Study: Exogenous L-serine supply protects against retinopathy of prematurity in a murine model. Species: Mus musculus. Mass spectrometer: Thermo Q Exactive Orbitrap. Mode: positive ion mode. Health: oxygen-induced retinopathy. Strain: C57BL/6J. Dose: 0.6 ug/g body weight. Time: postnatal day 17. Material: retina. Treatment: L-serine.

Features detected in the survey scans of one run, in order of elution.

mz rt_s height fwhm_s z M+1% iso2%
133.9941 280 3.7e4 12 - - -
462.1435 280 3.1e4 17 - - -
187.1500 280 3.1e4 7 - - -
78.3256 280 2.9e4 17 - - -
80.0370 280 2.8e4 11 - - -
251.0893 280 2.8e4 21 - - -
324.8444 280 2.5e4 16 - - -
303.9194 280 2.5e4 22 - - -
89.0600 281 1.0e5 20 - - -
123.4331 281 6.7e4 11 - - -
122.6808 281 6.3e4 17 - - -
123.4309 281 6.0e4 17 - - -
78.0341 281 5.5e4 17 - - -
78.3561 281 5.0e4 16 - - -
88.4563 281 4.1e4 14 - - -
133.9932 281 4.0e4 16 - - -
226.4499 281 2.9e4 16 - - -
234.9171 281 2.7e4 14 - - -
91.6863 281 2.5e4 10 - - -
206.0660 281 2.5e4 32 - - -
107.0704 281 2.4e4 14 - - -
225.9469 282 6.7e4 11 2 30 -
122.0470 282 6.2e4 19 - - -
122.6803 282 4.8e4 19 - - -
353.8297 282 3.5e4 20 - - -
79.0409 282 2.9e4 14 - - -
88.3994 282 2.9e4 11 - - -
100.6447 282 2.8e4 22 - - -
114.0667 282 2.7e4 10 - - -
145.9787 283 3.4e4 47 - - -
92.1707 283 2.3e4 16 - - -
237.9101 285 8.7e4 48 - - -
133.0856 285 3.9e4 19 - - -
782.5668 285 2.7e4 9 - - -
100.6439 285 2.7e4 9 - - -
93.0405 285 2.5e4 37 - - -
236.9153 285 2.2e4 42 - - -
97.0399 286 5.7e4 16 - - -
130.9661 286 4.8e4 51 - - -
84.6615 286 3.4e4 9 - - -
